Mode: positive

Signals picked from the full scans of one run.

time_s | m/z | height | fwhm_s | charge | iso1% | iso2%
123 | 420.198 | 3.8e0 | 4 | - | - | -
124 | 186.082 | 3.3e1 | 3 | - | - | -
124 | 114.079 | 1.2e1 | 6 | - | - | -
124 | 322.104 | 9.3e0 | 4 | - | - | -
125 | 128.957 | 3.6e1 | 9 | - | - | -
125 | 259.074 | 8.1e0 | 4 | - | - | -
125 | 395.125 | 3.0e0 | 3 | - | - | -
125 | 261.144 | 4.8e1 | 2 | - | - | -
126 | 182.988 | 6.1e0 | 5 | - | - | -
126 | 143.040 | 3.0e0 | 3 | - | - | -
126 | 129.052 | 8.7e0 | 3 | - | - | -
127 | 184.066 | 5.3e1 | 4 | - | - | -
127 | 102.095 | 5.1e0 | 4 | - | - | -
127 | 129.952 | 4.1e0 | 4 | - | - | -
128 | 268.109 | 3.2e1 | 4 | - | - | -
128 | 127.039 | 8.3e0 | 4 | - | - | -
128 | 353.067 | 7.1e0 | 4 | - | - | -
128 | 156.968 | 5.1e0 | 6 | - | - | -
128 | 479.138 | 4.1e0 | 5 | - | - | -
129 | 141.967 | 5.2e1 | 5 | - | - | -
129 | 130.050 | 6.1e0 | 6 | - | - | -
129 | 145.934 | 1.0e1 | 7 | - | - | -
130 | 478.114 | 3.2e1 | 5 | - | - | -
130 | 116.066 | 4.2e0 | 4 | - | - | -
130 | 371.194 | 3.0e0 | 7 | - | - | -
130 | 261.151 | 9.4e1 | 2 | - | - | -
130 | 158.969 | 6.5e1 | 10 | - | - | -
130 | 462.223 | 5.8e0 | 5 | - | - | -
131 | 194.128 | 5.1e0 | 6 | - | - | -
131 | 113.968 | 4.3e1 | 4 | - | - | -
131 | 100.515 | 5.1e0 | 5 | - | - | -
132 | 166.086 | 1.0e1 | 3 | - | - | -
132 | 163.094 | 6.1e0 | 3 | - | - | -
132 | 112.024 | 3.0e0 | 3 | - | - | -
132 | 455.184 | 4.1e0 | 7 | - | - | -
133 | 128.956 | 3.8e1 | 12 | - | - | -
133 | 111.983 | 8.1e0 | 4 | - | - | -
133 | 136.062 | 6.5e0 | 3 | - | - | -
134 | 154.997 | 1.2e1 | 7 | - | - | -
134 | 306.085 | 9.1e0 | 3 | - | - | -
